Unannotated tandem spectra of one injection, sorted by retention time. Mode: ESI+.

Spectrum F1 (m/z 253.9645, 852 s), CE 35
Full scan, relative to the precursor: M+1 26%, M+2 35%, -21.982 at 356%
73.0465 3
74.0561 3
79.9174 3
177.9959 3
212.9384 89
230.9488 100
235.9888 4
245.9657 4
248.9470 47
253.9649 19

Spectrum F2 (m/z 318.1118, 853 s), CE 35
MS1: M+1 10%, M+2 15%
215.8172 17
230.0334 16
248.0438 42
254.0336 26
270.0641 22
272.0793 19
288.0748 17
290.0905 77
295.0960 79
313.1066 100

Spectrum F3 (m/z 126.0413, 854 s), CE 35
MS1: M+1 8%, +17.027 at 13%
79.9009 13
85.0515 21
100.0248 23
101.0254 76
102.0223 100
103.0256 59
119.0357 69
120.0327 98
121.0151 77
121.0360 87

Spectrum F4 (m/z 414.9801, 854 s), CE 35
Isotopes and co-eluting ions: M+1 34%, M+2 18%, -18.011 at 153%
68.0290 27
72.0943 32
73.0948 28
119.0857 100
146.8704 29
225.2341 29
231.9097 32
251.9805 83
274.9978 35
344.8827 40

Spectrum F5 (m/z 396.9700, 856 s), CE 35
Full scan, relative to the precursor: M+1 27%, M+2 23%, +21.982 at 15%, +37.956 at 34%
121.0574 31
192.9893 100
211.0004 63
216.0056 69
226.9025 30
234.0163 50
280.9027 34
326.8869 32
370.8965 48
394.0689 26

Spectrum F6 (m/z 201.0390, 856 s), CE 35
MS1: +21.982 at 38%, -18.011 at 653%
136.9588 45
136.9966 49
154.9627 25
154.9692 99
155.0070 63
160.0124 77
172.9801 30
178.0148 21
178.0226 100
195.9880 39

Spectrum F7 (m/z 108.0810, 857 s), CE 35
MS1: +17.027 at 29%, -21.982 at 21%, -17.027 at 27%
60.9833 2
93.1070 2
108.0811 100

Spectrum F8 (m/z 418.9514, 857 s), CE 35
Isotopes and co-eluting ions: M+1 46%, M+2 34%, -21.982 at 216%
90.9967 46
96.1007 47
164.1784 46
218.7554 100
251.0467 48
328.9057 52
331.7284 62
363.1727 56

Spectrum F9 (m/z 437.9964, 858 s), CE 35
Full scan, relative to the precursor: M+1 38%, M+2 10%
92.0719 16
190.1675 16
215.0838 100
215.0968 67
234.0847 18
251.9813 20
273.9624 20
274.9593 99
301.9935 45
409.1563 18

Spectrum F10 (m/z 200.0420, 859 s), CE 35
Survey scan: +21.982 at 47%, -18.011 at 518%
132.9662 22
136.0000 59
150.9764 46
152.9735 20
154.0101 64
159.0152 63
176.9511 24
177.0264 94
194.9248 42
194.9867 100

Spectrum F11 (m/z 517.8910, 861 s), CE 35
97.0393 21
158.8895 21
216.0655 60
216.0783 100
272.1906 25
290.2221 21
301.9783 23
301.9959 45
342.7614 19
380.1754 20

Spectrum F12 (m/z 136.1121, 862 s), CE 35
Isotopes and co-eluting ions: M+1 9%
121.0887 2
136.1121 100

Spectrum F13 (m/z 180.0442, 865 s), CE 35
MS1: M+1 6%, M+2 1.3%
56.9656 50
82.0143 8
97.9916 19
100.0248 83
116.0022 60
118.0351 60
134.0125 100
152.0230 23
157.0284 14
174.9754 8

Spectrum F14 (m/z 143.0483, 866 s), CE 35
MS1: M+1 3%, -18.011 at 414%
62.9395 28
63.0349 31
100.1127 28
114.1154 95
120.0238 56
120.0326 30
136.0453 37
137.9981 100

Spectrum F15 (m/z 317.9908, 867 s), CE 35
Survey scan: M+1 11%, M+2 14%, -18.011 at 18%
230.0335 17
248.0437 49
254.0330 22
270.0643 24
272.0439 12
272.0807 17
288.0747 19
290.0905 69
295.0960 77
313.1065 100

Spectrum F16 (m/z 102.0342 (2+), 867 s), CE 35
56.9656 79
58.0659 13
60.9584 90
67.5106 34
74.0606 27
74.0971 22
76.5157 28
79.0185 100
88.0237 67
88.5254 10

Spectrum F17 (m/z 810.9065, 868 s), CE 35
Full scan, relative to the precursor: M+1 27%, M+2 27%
252.9643 33
253.9485 7
270.9750 23
271.9593 6
350.9317 31
367.9573 4
368.9424 29
391.9584 5
448.8972 5
465.9259 100

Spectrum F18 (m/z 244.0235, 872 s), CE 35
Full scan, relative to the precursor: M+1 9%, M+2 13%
82.0144 14
100.0248 41
118.0351 16
179.9811 48
197.9917 100
202.9971 15
221.0076 17

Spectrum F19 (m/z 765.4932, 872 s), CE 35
114.1429 4
133.0279 100
153.8708 4
230.9953 21
248.0217 73
298.0774 5
323.9035 5
363.0164 24
478.0109 15
593.0024 19

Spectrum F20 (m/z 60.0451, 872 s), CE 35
60.0452 88
60.0582 33
60.0645 100

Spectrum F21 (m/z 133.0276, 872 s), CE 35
55.9185 99
62.5912 94
73.2558 79
78.0576 100
111.3841 85
112.4929 87
131.0523 79

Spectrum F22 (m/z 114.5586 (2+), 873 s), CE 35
55.0550 12
69.0706 15
72.0815 100
79.0549 19
85.0766 9
96.0812 19
97.0654 8
97.0846 8
98.0968 10
218.5940 23

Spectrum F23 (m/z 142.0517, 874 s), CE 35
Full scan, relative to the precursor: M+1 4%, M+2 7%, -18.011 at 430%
96.0529 100
101.0657 58
142.0495 52

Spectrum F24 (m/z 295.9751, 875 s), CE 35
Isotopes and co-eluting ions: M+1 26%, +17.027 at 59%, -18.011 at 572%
60.0451 80
135.9507 31
198.9926 52
199.1352 32
217.0031 100
250.0280 36

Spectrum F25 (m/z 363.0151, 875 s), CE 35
116.0015 3
133.0278 100
205.7879 3
230.9953 4
301.9865 3

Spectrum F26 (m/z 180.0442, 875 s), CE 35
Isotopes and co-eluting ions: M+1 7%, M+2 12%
56.9656 30
82.0144 8
97.9917 9
100.0248 100
116.0021 26
118.0351 76
123.0405 8
134.0126 45
152.0233 12
157.0284 8

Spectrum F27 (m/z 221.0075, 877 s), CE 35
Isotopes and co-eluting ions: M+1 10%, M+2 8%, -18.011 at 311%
100.0248 38
118.0351 50
136.0455 28
174.9387 12
179.9811 42
192.9492 19
197.9917 100
213.8566 12
216.0022 44
221.0076 12

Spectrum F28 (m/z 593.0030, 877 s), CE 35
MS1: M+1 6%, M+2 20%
116.0017 3
133.0278 91
213.9339 2
221.2525 6
230.9951 29
248.0216 100
301.9856 4
363.0142 5
466.7025 2
530.3029 3

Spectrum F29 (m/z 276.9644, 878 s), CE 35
100.0246 16
155.9811 12
173.9920 14
178.9969 33
179.9810 57
197.0075 37
197.9917 100
215.9728 18
215.9859 18
235.1885 47

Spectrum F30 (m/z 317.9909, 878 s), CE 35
178.9973 18
179.9810 26
197.0079 26
197.9922 22
221.0462 32
248.0436 35
270.0642 21
290.0897 72
295.0960 60
313.1062 100

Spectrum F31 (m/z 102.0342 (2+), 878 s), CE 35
56.9656 94
60.9584 70
67.5107 32
70.0133 14
74.0607 32
74.0972 30
76.5158 18
79.0185 100
88.0237 79
90.5264 20

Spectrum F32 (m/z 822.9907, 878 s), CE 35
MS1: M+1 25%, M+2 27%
116.0015 2
133.0278 88
215.7512 6
230.9951 30
248.0216 100
345.9890 12
363.0154 66
460.9817 3
478.0096 12
593.0045 4

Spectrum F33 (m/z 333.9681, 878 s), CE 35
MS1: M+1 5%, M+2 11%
73.0780 13
77.0455 13
81.0705 19
96.0885 15
221.9897 16
227.8284 14
269.9261 45
287.9356 34
288.0574 100
306.0671 70

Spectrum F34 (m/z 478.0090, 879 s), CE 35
116.0017 4
127.0826 3
133.0278 100
188.9379 3
230.9953 17
248.0214 49
328.9015 5
333.9081 4
336.2850 4
450.2991 3

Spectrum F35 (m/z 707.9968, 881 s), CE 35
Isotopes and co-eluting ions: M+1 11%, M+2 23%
116.0015 2
133.0278 99
230.9950 29
248.0215 100
345.9884 8
363.0153 43
478.0093 2
593.0002 2

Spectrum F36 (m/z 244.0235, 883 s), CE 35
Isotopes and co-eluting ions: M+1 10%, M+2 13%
82.0144 14
100.0248 40
118.0351 14
179.9811 45
197.9917 100
202.9971 14
221.0075 15

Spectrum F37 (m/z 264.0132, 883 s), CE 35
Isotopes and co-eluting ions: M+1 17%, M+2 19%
120.0142 80
138.0248 40
176.9356 47
194.9464 100
197.0075 39
197.9917 80
199.9516 37
217.9621 53
217.9996 56
218.2204 93

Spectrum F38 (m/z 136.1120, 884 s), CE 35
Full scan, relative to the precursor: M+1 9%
121.0889 2
136.1121 100

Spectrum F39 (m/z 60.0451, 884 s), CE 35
60.0452 96
60.0582 35
60.0645 100

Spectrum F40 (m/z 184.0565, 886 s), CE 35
86.0971 100
117.0512 34
118.0352 23
119.9880 27
125.0001 55
135.0616 33
137.9983 93
161.0141 25
161.0407 47
179.0515 26

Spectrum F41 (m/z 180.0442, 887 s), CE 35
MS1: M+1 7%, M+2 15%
56.9656 35
82.0144 11
97.9917 12
100.0248 100
116.0022 31
118.0352 82
134.0126 60
152.0231 16
157.0284 9
174.9758 8

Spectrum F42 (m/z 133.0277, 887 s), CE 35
53.0018 93
57.1240 87
71.7810 84
76.4963 100
76.5998 88
76.9134 96
83.6373 97
87.6684 90

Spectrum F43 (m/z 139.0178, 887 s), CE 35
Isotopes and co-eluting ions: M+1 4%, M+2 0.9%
56.9655 100
66.9352 7
84.0060 7
97.9917 14
116.0019 21
134.0128 10

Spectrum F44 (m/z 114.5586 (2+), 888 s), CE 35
55.0550 7
69.0705 14
70.0658 8
72.0814 100
79.0548 15
85.0768 7
96.0812 13
98.0968 12
150.9764 8
217.1732 20

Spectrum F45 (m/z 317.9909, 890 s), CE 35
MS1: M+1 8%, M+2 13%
248.0441 48
254.0327 30
270.0647 19
272.0441 18
272.0808 17
288.0753 17
290.0904 80
295.0959 71
301.9847 16
313.1065 100

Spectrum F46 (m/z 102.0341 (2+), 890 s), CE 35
56.9656 70
60.9584 100
67.5105 24
70.0132 13
74.0607 38
74.0970 23
76.5157 16
79.0185 79
88.0236 53
99.5316 11

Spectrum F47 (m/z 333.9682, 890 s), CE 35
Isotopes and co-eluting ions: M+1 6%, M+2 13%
70.0845 9
73.9149 8
145.0059 9
225.9796 11
269.9262 27
288.0577 100
304.0525 16
306.0683 72
311.0748 18

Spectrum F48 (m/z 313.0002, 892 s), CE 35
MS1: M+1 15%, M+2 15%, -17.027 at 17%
65.0238 10
91.0547 100
149.0232 41
185.0428 13
226.9119 13
251.0251 20
285.8146 14

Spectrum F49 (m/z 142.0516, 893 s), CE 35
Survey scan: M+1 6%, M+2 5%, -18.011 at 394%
53.9542 30
64.9153 35
95.0021 33
96.0532 59
98.0970 32
125.1308 37
136.9961 100

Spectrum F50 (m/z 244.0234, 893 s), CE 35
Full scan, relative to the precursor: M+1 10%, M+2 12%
82.0144 12
100.0247 43
118.0352 15
179.9810 44
197.9917 100
202.9972 14
215.9567 2
218.0299 4
221.0075 17
238.9719 3

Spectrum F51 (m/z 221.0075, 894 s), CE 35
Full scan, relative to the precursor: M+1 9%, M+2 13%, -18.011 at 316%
100.0248 34
118.0351 38
136.0455 22
174.9386 10
179.9812 42
192.9493 17
197.9918 100
202.9971 9
216.0023 34
221.0075 12

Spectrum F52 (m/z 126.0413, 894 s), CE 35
85.0515 26
101.0252 77
102.0222 100
103.0256 60
119.0358 42
120.0325 57
121.0149 84
121.0295 17
121.0359 73
126.0407 22

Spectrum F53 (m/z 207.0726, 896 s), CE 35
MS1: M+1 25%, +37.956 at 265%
100.0246 32
102.0223 82
118.0351 20
120.0327 51
143.0302 84
161.0407 31
166.0462 14
183.9745 54
201.9852 100
201.9929 16

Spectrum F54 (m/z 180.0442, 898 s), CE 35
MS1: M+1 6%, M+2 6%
56.9656 48
97.9918 27
100.0248 71
116.0021 57
118.0351 52
134.0125 100
134.9988 8
152.0232 25
153.0093 10
157.0286 10

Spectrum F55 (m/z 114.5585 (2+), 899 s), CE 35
55.0550 11
69.0706 9
70.0658 10
72.0815 100
79.0548 15
96.0812 15
98.0968 11
150.9765 14
168.9875 7
215.0702 51

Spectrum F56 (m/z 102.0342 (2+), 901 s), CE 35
56.9656 47
60.9584 100
67.5106 18
74.0607 17
74.0971 18
76.5157 8
79.0185 55
88.0237 40
90.5262 9
97.0081 9

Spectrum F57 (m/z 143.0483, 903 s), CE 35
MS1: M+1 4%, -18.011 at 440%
60.9584 28
95.0499 16
102.0224 14
114.1154 40
118.0351 28
119.9879 34
120.0239 26
120.0327 16
136.0456 17
137.9982 100

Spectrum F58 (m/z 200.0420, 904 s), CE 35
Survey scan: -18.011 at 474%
74.0971 20
127.0635 13
132.9663 14
134.0125 18
136.0001 33
150.9765 24
154.0107 44
159.0160 42
177.0264 59
194.9247 100

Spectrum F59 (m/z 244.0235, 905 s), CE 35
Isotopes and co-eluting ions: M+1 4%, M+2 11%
82.0144 5
100.0248 36
118.0351 31
179.9811 44
197.9917 100
202.9971 17
215.9564 12
221.0076 21
233.9671 11
238.9724 11

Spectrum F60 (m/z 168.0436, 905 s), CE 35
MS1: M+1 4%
84.0119 7
102.0223 79
120.0327 63
122.0120 29
140.0223 16
143.0484 7
145.0278 100
163.0202 9
163.0383 37
168.0437 11

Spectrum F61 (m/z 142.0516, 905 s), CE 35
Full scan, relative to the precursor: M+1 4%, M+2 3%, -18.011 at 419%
73.0776 13
96.0530 26
119.0359 28
136.9966 100
137.0018 26

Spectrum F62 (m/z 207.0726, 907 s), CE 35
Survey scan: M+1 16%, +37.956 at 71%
100.0247 45
102.0222 37
118.0351 23
120.0145 21
143.0303 100
161.0406 31
183.9746 21
184.0118 22
201.9851 42
202.0222 36

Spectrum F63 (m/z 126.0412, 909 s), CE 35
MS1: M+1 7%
100.0249 21
101.0255 85
102.0224 95
103.0257 100
118.0351 20
119.0356 68
120.0328 77
121.0151 99
121.0290 19
121.0359 80

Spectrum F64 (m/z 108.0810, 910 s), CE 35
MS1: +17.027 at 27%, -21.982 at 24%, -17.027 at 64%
58.1672 2
68.0906 2
99.1395 2
100.1737 2
108.0811 100

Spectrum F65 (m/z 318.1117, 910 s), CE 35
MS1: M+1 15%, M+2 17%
248.0440 40
254.0327 19
270.0643 19
272.0798 16
288.0746 15
289.9247 24
290.0905 74
295.0960 65
313.1064 100
318.1125 15

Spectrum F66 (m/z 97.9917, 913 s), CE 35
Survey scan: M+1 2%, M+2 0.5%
56.9656 100

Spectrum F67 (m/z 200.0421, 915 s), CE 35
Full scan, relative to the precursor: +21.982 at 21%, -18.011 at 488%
76.9285 17
135.9998 54
150.9763 45
152.9739 35
154.0104 63
159.0154 73
177.0266 88
194.9246 100
194.9875 43

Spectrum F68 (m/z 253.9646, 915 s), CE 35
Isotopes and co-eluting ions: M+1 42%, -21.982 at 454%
73.0285 8
89.9499 7
183.2160 6
205.7723 7
212.9384 100
216.8993 7
221.9955 24
230.9488 85
248.9469 50
253.9643 16

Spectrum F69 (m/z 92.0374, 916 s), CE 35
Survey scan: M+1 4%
52.0190 100
58.0230 9
58.9216 9
61.8898 7
65.0267 21
66.0221 8
66.0411 8
70.0926 6
73.0712 7

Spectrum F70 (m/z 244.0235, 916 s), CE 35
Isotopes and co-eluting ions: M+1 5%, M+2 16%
100.0248 31
118.0352 24
179.9811 38
197.9917 100
202.9972 18
215.9563 18
221.0076 21
233.9669 17
238.9347 8
238.9724 14

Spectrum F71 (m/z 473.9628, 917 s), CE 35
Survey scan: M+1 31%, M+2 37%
64.0504 77
70.0993 94
73.0538 90
120.0782 85
216.0816 82
256.2333 100
267.8058 84
283.0545 89
385.8269 98

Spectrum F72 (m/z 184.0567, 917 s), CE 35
117.0510 26
118.0351 20
135.0615 20
136.9963 25
137.9977 100
155.0070 30
156.0078 77
161.0136 32
161.0406 39
179.0236 27

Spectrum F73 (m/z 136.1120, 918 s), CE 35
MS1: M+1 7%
121.0888 2
136.1120 100

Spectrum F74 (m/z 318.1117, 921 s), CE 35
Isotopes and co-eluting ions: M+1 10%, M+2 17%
248.0437 46
254.0329 22
270.0643 17
272.0434 15
289.9240 24
290.0903 80
294.9275 17
295.0957 72
313.1063 100
318.1119 16

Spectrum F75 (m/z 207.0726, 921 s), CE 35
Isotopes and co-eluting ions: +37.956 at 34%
70.0164 17
100.0247 31
102.0222 29
118.0350 38
120.0329 18
122.0665 17
143.0304 100
161.0409 37
198.9715 21
202.0229 32

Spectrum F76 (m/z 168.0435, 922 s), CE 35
84.0118 8
102.0223 87
120.0327 62
122.0120 34
140.0224 16
143.0487 7
145.0278 100
163.0203 11
163.0382 41
168.0436 15

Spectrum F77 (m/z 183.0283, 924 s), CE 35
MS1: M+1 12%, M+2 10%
110.0717 7
135.9999 5
136.9964 81
153.0097 3
154.0100 5
155.0068 100
160.0123 33
166.1337 4
178.0228 51
183.0284 4

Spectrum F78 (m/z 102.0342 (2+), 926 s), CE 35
56.9656 47
58.0658 6
60.9584 100
67.5106 20
74.0608 21
74.0971 16
79.0185 52
88.0237 33
90.5263 11
97.0080 15

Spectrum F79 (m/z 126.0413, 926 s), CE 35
85.0514 25
100.0248 21
101.0256 73
102.0223 100
103.0258 62
119.0360 38
120.0326 84
121.0151 49
121.0359 45
126.0414 17

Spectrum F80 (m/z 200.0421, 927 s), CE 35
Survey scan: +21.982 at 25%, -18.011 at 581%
132.9662 31
136.0000 63
150.9768 41
152.9741 34
154.0107 43
159.0162 50
176.9508 21
177.0262 100
194.9249 69
194.9875 40

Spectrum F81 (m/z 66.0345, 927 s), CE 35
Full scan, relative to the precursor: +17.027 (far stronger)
51.0367 3
58.0743 3
62.1312 3
63.5338 3
66.0345 100

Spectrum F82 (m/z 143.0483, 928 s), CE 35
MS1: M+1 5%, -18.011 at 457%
60.9513 31
60.9584 46
95.0497 40
102.0223 32
118.0350 34
119.9878 53
120.0239 80
120.0327 33
137.8217 23
137.9981 100

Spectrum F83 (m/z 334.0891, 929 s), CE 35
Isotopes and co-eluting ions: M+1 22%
62.0566 6
118.0414 6
226.8981 6
268.9124 6
286.0420 6
288.0573 100
306.0677 74
310.9049 7
311.0732 12
328.9036 20

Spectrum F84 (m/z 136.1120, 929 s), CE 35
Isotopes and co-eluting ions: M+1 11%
121.0887 2
136.1121 100

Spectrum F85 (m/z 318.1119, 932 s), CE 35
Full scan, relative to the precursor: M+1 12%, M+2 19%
248.0436 47
254.0332 24
270.0645 22
272.0439 18
272.0799 21
288.0747 19
289.9244 19
290.0905 78
295.0959 75
313.1064 100

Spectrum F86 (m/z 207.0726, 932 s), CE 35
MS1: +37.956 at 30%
66.9858 26
70.0686 22
100.0248 43
102.0512 22
104.0560 25
143.0302 100
182.8623 20
202.0223 25

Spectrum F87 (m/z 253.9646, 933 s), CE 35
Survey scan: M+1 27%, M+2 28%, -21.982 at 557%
61.9666 5
92.9428 5
98.0477 5
212.9382 99
216.0823 5
219.1014 10
219.1144 14
230.9487 100
248.9467 57
253.9648 16

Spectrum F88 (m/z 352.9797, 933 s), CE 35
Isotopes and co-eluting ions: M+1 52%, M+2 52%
155.1284 22
156.8215 22
192.9894 76
211.0001 100
216.0051 57
226.8983 26
234.0157 83
239.0208 36
299.0882 22
326.8848 43

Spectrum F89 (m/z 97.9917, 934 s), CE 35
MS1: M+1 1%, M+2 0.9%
56.9655 100

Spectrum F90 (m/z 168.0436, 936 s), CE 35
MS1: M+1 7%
84.0119 7
102.0223 85
120.0327 62
122.0118 30
125.0381 7
140.0223 18
145.0277 100
163.0200 11
163.0384 35
168.0432 14

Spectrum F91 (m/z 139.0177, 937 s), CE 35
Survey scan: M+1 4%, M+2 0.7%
56.9655 100
81.9833 7
97.9919 13
112.9632 9
116.0021 18
134.0125 9

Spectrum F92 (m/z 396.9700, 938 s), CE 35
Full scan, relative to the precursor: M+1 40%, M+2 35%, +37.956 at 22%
57.9206 6
62.8982 8
115.1063 7
192.9895 11
210.9994 8
214.2721 100
216.0058 18
247.9591 6
301.9834 34
377.0221 8

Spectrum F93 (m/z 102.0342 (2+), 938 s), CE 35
56.9655 42
60.9584 100
67.5105 16
74.0607 20
74.0971 13
76.5157 8
79.0185 56
88.0237 27
90.5264 10
97.0082 15

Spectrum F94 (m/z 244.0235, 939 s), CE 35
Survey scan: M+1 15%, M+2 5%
100.0248 36
118.0352 28
179.9810 45
197.9918 100
202.9971 20
215.9565 22
221.0076 17
233.9671 20
238.9343 16
238.9722 20

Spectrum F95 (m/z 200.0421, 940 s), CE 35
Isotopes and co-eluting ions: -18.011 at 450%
132.9661 23
135.9996 96
150.9765 43
152.9742 27
154.0102 87
159.0159 84
168.9871 24
177.0263 100
194.9248 81
194.9865 99

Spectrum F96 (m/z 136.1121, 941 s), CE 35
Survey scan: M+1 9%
121.0888 2
136.1121 100

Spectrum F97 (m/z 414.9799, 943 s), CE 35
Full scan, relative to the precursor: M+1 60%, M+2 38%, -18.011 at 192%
68.9720 9
119.0859 23
214.0335 39
214.0465 100
251.9808 12
301.9869 52
380.9375 10
386.8938 19

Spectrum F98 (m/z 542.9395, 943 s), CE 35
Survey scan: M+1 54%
51.9402 75
53.0057 78
75.0473 80
84.9885 100
168.8397 97
226.9194 96
287.7018 86
372.2240 95
529.4348 85
537.9877 85

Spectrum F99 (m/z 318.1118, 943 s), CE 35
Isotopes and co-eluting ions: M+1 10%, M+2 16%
248.0437 47
254.0330 23
270.0641 21
272.0442 15
272.0800 19
288.0751 16
289.9240 14
290.0905 76
295.0959 72
313.1064 100

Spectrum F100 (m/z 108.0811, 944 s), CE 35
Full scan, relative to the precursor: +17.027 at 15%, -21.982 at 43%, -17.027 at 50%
61.0389 2
62.0356 2
72.9702 2
97.8659 2
108.0811 100

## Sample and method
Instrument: Q Exactive
Dose: 90 nM
Latitude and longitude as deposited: 48.15 N, 123.01 W
Setting: Puget Sound seawater, 8 m depth, summer
Time: 12 hours
Material: marine particulate matter on filter
Treatment: 13C7,15N-labelled homarine
Method: HILIC positive mode DDA
Dataset: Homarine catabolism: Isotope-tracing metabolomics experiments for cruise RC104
